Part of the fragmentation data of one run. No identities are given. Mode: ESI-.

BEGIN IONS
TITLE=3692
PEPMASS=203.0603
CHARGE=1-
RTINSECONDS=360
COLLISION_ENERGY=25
114.938 6
115.920 2
118.966 10
146.960 2
156.999 7
158.998 6
161.013 100
184.877 2
201.046 2
203.060 23
END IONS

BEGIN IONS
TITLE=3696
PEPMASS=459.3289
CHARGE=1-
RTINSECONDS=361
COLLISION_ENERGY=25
102.957 6
124.865 7
138.885 6
141.980 7
174.956 8
215.062 12
235.771 7
254.919 8
459.329 100
END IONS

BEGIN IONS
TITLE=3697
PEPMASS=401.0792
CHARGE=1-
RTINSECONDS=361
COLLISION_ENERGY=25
112.985 100
143.148 14
147.036 12
153.067 15
174.957 16
180.972 13
264.876 23
265.152 14
313.102 22
316.171 14
323.984 13
331.111 55
357.090 52
END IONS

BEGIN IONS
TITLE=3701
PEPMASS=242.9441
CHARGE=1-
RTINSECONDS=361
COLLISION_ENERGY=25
146.961 28
148.956 1
174.956 100
189.008 1
END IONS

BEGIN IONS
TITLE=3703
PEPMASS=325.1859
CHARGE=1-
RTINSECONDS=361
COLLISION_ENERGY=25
103.995 4
126.905 5
144.959 4
146.961 7
174.956 10
188.949 5
189.008 23
210.952 5
213.957 14
325.184 100
END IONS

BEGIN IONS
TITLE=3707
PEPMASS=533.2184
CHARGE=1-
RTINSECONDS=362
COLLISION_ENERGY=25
104.140 13
122.955 14
174.956 28
213.843 38
481.674 19
533.226 100
END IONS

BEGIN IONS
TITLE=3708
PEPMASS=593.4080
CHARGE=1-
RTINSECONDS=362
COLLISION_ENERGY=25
126.497 100
128.034 92
303.209 98
END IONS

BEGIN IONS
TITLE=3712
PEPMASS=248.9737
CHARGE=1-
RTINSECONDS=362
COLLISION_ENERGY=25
112.985 100
136.909 1
180.912 11
180.923 6
180.973 3
248.974 83
END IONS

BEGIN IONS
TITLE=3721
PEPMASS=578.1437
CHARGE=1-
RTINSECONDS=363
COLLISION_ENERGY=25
92.081 13
114.952 14
202.052 13
215.121 35
304.916 16
400.725 14
533.145 100
578.142 33
END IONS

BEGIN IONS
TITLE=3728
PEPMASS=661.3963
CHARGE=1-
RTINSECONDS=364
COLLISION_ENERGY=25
78.528 15
79.765 15
97.658 16
99.512 16
112.985 100
END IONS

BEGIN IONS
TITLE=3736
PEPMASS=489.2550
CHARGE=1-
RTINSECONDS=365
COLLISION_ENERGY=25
148.957 47
216.944 100
261.091 15
284.933 81
342.305 15
359.155 51
427.216 17
443.251 19
451.863 15
486.707 14
END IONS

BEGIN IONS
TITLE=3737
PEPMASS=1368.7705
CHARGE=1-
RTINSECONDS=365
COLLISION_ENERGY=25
84.995 34
290.090 60
301.947 100
333.825 40
1253.096 40
END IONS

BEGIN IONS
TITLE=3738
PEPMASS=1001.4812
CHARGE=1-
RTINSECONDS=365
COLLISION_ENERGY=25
80.980 27
112.985 41
152.995 26
189.895 35
283.243 38
301.947 49
327.235 100
865.503 33
END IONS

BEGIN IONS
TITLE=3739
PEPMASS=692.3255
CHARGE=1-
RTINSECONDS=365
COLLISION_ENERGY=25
112.985 28
178.799 25
284.932 68
352.919 29
634.319 52
647.326 43
692.328 100
END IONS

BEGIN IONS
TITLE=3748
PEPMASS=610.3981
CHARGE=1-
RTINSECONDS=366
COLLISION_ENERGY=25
89.166 58
104.430 50
107.882 60
128.382 51
133.763 59
214.497 100
417.527 59
END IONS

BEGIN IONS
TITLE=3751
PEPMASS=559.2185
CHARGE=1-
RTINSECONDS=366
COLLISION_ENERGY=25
127.848 28
218.983 43
257.941 26
271.961 24
286.938 42
354.926 37
376.882 30
470.704 28
559.221 100
END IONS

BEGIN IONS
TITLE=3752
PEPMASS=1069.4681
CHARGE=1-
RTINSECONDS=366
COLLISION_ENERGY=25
213.775 35
217.996 39
283.242 37
327.234 91
865.503 100
END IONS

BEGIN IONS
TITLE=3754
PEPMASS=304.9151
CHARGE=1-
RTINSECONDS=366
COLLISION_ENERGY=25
146.961 16
174.956 100
248.924 1
276.920 1
304.915 3
END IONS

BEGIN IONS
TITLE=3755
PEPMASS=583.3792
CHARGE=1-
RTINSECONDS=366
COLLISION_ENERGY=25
110.956 20
135.077 20
174.956 100
242.946 37
END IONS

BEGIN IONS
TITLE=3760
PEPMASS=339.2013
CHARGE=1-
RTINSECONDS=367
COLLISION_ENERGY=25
134.977 5
158.930 4
159.946 4
202.965 5
203.938 6
288.902 8
292.911 5
339.201 100
END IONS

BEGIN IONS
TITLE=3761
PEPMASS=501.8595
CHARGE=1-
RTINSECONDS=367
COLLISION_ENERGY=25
82.797 15
174.956 100
203.746 16
217.120 21
401.881 19
END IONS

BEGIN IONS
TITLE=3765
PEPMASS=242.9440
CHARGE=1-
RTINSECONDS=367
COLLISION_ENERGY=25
146.961 28
148.956 1
174.956 100
END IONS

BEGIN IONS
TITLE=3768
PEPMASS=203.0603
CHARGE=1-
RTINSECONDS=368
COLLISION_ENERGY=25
99.925 2
107.056 1
114.938 8
115.920 2
116.928 1
118.966 9
156.956 2
156.999 8
158.893 2
158.928 1
158.997 4
160.893 2
161.013 100
175.065 2
184.875 1
201.044 2
203.060 21
END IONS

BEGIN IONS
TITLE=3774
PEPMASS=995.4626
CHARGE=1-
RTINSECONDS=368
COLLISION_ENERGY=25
112.985 39
159.812 23
180.922 22
255.723 23
317.784 21
328.997 100
446.892 23
END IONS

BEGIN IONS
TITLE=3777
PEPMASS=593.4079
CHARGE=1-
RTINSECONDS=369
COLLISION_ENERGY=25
112.985 100
116.988 76
142.154 75
534.814 83
END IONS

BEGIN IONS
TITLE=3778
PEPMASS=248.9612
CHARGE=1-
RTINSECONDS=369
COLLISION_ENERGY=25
112.985 100
136.909 1
180.912 11
180.923 5
180.972 2
END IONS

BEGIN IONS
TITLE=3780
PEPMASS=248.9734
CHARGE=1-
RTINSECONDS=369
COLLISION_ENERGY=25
112.985 100
180.912 11
180.924 5
180.972 2
198.923 1
248.974 57
END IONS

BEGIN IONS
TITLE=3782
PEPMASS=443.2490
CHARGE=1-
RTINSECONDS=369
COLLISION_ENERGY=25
102.956 26
112.985 11
197.164 9
198.988 7
215.954 14
238.936 8
254.782 8
306.918 12
359.155 100
393.170 8
427.216 52
443.250 14
END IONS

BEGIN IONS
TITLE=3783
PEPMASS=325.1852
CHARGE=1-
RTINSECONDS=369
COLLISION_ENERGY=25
90.958 1
104.953 2
108.923 3
112.985 2
126.904 2
144.903 3
144.942 2
145.941 2
146.961 3
174.957 7
188.932 2
188.950 2
189.008 15
189.932 3
238.883 2
256.911 3
296.867 2
325.185 100
END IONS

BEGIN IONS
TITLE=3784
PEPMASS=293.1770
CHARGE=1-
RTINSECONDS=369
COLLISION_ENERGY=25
89.024 35
133.982 7
156.999 9
157.011 31
174.955 9
178.949 8
178.979 6
214.263 12
220.147 20
221.155 73
224.939 18
236.106 100
250.026 6
293.179 66
END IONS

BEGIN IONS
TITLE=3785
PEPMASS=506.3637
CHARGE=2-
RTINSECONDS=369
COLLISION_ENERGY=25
91.298 5
156.189 4
216.044 5
220.007 4
281.251 6
308.951 5
449.974 5
506.364 100
634.781 5
END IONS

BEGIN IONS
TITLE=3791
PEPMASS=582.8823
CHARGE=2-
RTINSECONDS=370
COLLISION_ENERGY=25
112.985 6
174.956 64
217.733 7
242.944 100
279.283 5
310.872 5
310.932 36
377.203 5
378.863 11
378.921 12
446.850 9
559.067 5
810.103 6
END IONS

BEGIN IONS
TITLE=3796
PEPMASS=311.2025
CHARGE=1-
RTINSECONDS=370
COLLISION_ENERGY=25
146.961 10
174.956 100
242.944 3
282.879 2
311.204 4
END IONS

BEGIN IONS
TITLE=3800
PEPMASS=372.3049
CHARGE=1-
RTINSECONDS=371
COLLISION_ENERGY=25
103.919 4
107.888 3
142.982 3
146.961 4
174.956 100
215.213 5
215.233 4
235.927 17
276.923 4
304.915 62
END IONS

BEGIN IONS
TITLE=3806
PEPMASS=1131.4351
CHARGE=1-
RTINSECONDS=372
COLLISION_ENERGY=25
101.065 43
112.984 53
133.158 52
236.949 64
282.295 46
301.904 100
304.938 54
327.122 62
447.217 48
457.196 80
472.936 51
904.415 58
END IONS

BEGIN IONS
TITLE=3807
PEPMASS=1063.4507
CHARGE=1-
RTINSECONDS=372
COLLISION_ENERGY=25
106.061 55
112.985 65
236.950 91
528.731 61
621.215 100
END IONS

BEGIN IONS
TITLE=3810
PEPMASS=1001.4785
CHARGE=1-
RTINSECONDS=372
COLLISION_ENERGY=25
108.883 9
112.985 11
120.832 11
214.196 17
214.217 17
283.245 37
327.234 100
837.594 13
865.505 90
879.215 9
977.993 9
END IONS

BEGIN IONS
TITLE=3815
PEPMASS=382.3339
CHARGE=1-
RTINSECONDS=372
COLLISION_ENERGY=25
178.950 96
215.804 100
230.782 76
252.317 73
END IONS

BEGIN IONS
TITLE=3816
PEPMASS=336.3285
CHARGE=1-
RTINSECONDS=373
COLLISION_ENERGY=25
103.995 2
132.979 8
146.937 2
156.929 2
192.121 2
200.967 11
206.973 3
261.891 6
268.958 2
336.329 100
END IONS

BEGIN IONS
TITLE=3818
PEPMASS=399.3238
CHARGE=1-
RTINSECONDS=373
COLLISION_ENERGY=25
112.985 22
132.704 15
198.277 17
262.938 100
END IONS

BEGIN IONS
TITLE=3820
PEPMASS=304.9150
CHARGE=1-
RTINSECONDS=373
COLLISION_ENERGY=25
146.961 17
158.978 1
174.956 100
276.922 1
304.915 3
END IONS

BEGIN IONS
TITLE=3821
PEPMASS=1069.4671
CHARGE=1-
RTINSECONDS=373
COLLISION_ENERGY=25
112.985 25
179.938 14
256.189 13
270.712 17
283.243 39
327.234 76
389.450 15
551.089 17
628.211 17
865.510 100
END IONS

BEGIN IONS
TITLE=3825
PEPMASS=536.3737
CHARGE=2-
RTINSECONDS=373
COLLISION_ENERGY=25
109.307 6
112.985 18
131.962 6
174.956 7
180.975 8
221.083 8
248.962 12
327.018 6
332.859 7
339.328 100
378.387 6
536.372 64
814.816 7
END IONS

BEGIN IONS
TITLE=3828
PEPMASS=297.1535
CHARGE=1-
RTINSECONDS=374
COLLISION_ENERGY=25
80.908 4
160.975 34
166.925 14
263.757 4
297.154 100
END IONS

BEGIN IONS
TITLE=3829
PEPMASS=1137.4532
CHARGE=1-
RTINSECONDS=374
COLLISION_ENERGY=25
84.872 29
112.985 79
164.003 30
327.233 75
387.779 34
390.398 33
555.282 31
865.510 100
954.767 34
END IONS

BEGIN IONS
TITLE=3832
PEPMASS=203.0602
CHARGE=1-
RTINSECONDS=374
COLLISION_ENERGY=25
114.938 8
115.919 1
118.966 10
146.960 2
156.954 1
156.999 6
158.928 1
158.998 5
160.892 1
161.013 100
175.065 2
184.949 2
201.045 2
203.060 25
END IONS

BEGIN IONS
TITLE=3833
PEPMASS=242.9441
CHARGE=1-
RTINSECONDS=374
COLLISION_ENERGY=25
146.961 27
174.956 100
END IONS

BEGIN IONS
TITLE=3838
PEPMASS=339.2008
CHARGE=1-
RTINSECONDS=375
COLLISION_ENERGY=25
97.856 1
114.938 2
134.976 2
158.928 3
186.928 2
202.965 3
203.937 3
287.842 1
288.905 2
292.914 3
339.201 100
END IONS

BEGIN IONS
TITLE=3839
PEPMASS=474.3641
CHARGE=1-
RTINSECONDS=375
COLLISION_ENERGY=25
103.919 6
120.845 2
133.041 2
341.216 3
385.206 11
429.196 10
474.365 100
END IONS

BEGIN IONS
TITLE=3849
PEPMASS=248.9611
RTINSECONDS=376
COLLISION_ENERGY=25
112.985 100
136.932 1
180.912 10
180.924 5
180.973 2
END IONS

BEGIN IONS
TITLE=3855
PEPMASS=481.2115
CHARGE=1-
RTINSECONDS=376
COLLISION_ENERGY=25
146.961 6
174.956 34
383.214 2
385.231 2
408.320 1
413.224 100
END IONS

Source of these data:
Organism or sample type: Homo sapiens
Instrument: ABI Sciex 6600 TripleTOF
Genotype: wild type
Material: Cultured cells
Strain: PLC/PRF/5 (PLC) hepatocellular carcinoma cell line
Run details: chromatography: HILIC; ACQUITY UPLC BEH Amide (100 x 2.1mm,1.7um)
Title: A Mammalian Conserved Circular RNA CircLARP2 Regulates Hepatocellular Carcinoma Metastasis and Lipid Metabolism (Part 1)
